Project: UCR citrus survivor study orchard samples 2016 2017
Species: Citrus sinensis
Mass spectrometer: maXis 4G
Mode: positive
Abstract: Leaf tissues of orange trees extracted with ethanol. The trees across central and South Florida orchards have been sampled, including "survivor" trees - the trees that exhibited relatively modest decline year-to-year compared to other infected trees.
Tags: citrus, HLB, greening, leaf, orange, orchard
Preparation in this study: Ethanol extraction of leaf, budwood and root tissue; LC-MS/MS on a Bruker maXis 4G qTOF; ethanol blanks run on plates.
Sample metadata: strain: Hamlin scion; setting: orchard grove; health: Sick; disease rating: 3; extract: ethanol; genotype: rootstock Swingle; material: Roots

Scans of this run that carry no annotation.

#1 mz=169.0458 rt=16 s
+++ over 33%: 163.020 | ++ 8 to 33%: 105.963, 121.994, 123.991, 128.018, 145.010, 147.006 | + up to 8%: 126.998, 140.004, 164.020

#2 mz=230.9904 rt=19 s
+++ over 33%: 221.012, 229.090, 229.152, 230.988 | ++ 8 to 33%: 114.053, 127.032, 142.088, 153.016, 188.076, 200.040

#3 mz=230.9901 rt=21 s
+++ over 33%: 156.001, 188.047, 192.011, 212.018, 215.062, 229.155, 230.991 | ++ 8 to 33%: 146.069, 201.038, 229.120

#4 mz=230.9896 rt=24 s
+++ over 33%: 147.041, 175.039, 188.047, 212.007, 215.065, 221.018, 229.087, 229.155 | ++ 8 to 33%: 145.102, 160.042

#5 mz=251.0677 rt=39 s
+++ over 33%: 162.091, 176.086, 176.105, 209.951, 212.918, 233.194, 251.064

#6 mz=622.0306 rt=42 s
+++ over 33%: 622.030 | ++ 8 to 33%: 243.940, 540.014 | + up to 8%: 274.934, 329.964, 350.957, 393.976, 455.988, 558.024, 579.940

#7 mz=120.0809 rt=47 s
+++ over 33%: 120.080 | + up to 8%: 93.070

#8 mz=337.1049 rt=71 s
+++ over 33%: 337.109 | ++ 8 to 33%: 93.055, 204.071, 207.030, 211.037, 241.039, 262.049, 276.872, 329.154, 335.062

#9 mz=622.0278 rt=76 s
+++ over 33%: 622.022 | ++ 8 to 33%: 167.998, 246.924, 345.256 | + up to 8%: 246.985, 288.930, 394.955, 417.115, 538.093, 540.003

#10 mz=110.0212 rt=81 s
+++ over 33%: 87.005, 96.008 | ++ 8 to 33%: 78.000, 82.998, 95.012, 95.958, 97.007, 99.013, 105.015

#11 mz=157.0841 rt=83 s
+++ over 33%: 157.085 | ++ 8 to 33%: 106.990 | + up to 8%: 78.998, 95.971, 117.067, 125.004, 130.078, 139.088

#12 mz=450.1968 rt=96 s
+++ over 33%: 235.170, 253.180 | ++ 8 to 33%: 115.038, 121.064, 159.116, 207.176, 214.050, 217.159, 236.174, 288.108

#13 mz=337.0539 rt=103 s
+++ over 33%: 337.054 | + up to 8%: 105.033, 135.114, 147.045, 185.077, 187.019, 196.824, 232.075, 273.071, 274.920

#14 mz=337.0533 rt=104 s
+++ over 33%: 337.055 | ++ 8 to 33%: 105.066, 120.049, 177.060, 187.117, 254.093, 273.045, 274.106, 292.153 | + up to 8%: 205.901

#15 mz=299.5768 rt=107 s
+++ over 33%: 193.049, 279.061 | ++ 8 to 33%: 133.028, 144.959, 175.039, 194.052, 215.036, 233.982, 279.036, 280.063

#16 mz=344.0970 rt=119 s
+++ over 33%: 134.060 | ++ 8 to 33%: 105.033, 116.044, 165.174, 181.040, 187.036, 234.040, 326.098, 342.106, 344.097

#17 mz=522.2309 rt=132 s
+++ over 33%: 121.028, 209.153, 223.096, 522.234 | ++ 8 to 33%: 121.066, 138.091, 149.095, 191.144, 227.167, 367.140

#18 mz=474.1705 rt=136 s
+++ over 33%: 185.099, 430.179, 474.167 | ++ 8 to 33%: 127.033, 186.107, 203.071, 431.182, 432.183 | + up to 8%: 126.025, 180.097

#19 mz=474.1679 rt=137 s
+++ over 33%: 185.099, 430.180, 431.181, 474.171 | ++ 8 to 33%: 126.024, 127.033, 177.053, 186.102, 187.097, 203.074

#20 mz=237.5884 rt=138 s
+++ over 33%: 127.032, 203.071, 230.095 | ++ 8 to 33%: 153.010, 175.043, 186.103, 187.037, 204.073, 212.089, 231.098

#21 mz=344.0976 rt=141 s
+++ over 33%: 134.060 | ++ 8 to 33%: 135.064, 147.043, 163.071, 229.047, 229.151, 289.042, 344.099 | + up to 8%: 106.061, 273.116

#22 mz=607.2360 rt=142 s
+++ over 33%: 607.229 | ++ 8 to 33%: 445.179 | + up to 8%: 175.040, 190.062, 199.132, 249.081, 345.106, 349.141, 461.162, 590.072

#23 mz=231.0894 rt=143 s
+++ over 33%: 165.088, 172.047, 177.131, 179.084, 186.059, 194.037, 214.061, 215.067, 223.098, 229.081

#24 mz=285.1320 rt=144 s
+++ over 33%: 285.132 | + up to 8%: 137.043, 182.991, 189.052, 198.054, 222.016, 239.132, 243.061, 245.042, 270.035

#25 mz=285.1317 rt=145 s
+++ over 33%: 267.091, 285.128 | ++ 8 to 33%: 115.051, 147.066, 177.162, 196.050, 205.919, 210.060, 228.060, 250.029

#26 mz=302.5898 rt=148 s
+++ over 33%: 105.032, 219.020, 237.025, 279.039, 298.078, 299.079 | ++ 8 to 33%: 97.027, 224.109, 259.096, 262.057

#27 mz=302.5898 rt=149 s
+++ over 33%: 105.020, 105.034, 158.998, 237.038, 242.082, 259.072, 259.094, 260.098, 279.039, 298.077

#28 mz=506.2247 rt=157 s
+++ over 33%: 121.028, 223.098, 385.149 | ++ 8 to 33%: 122.029, 161.135, 175.037, 188.070, 224.097, 242.116, 260.126

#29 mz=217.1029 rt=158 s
+++ over 33%: 121.065, 134.060 | ++ 8 to 33%: 122.068, 217.104 | + up to 8%: 93.068, 116.051, 135.064, 138.091, 152.073

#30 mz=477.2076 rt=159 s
+++ over 33%: 183.113 | ++ 8 to 33%: 165.103, 184.116, 345.167, 477.210 | + up to 8%: 85.029, 115.038, 133.049, 145.053, 209.154
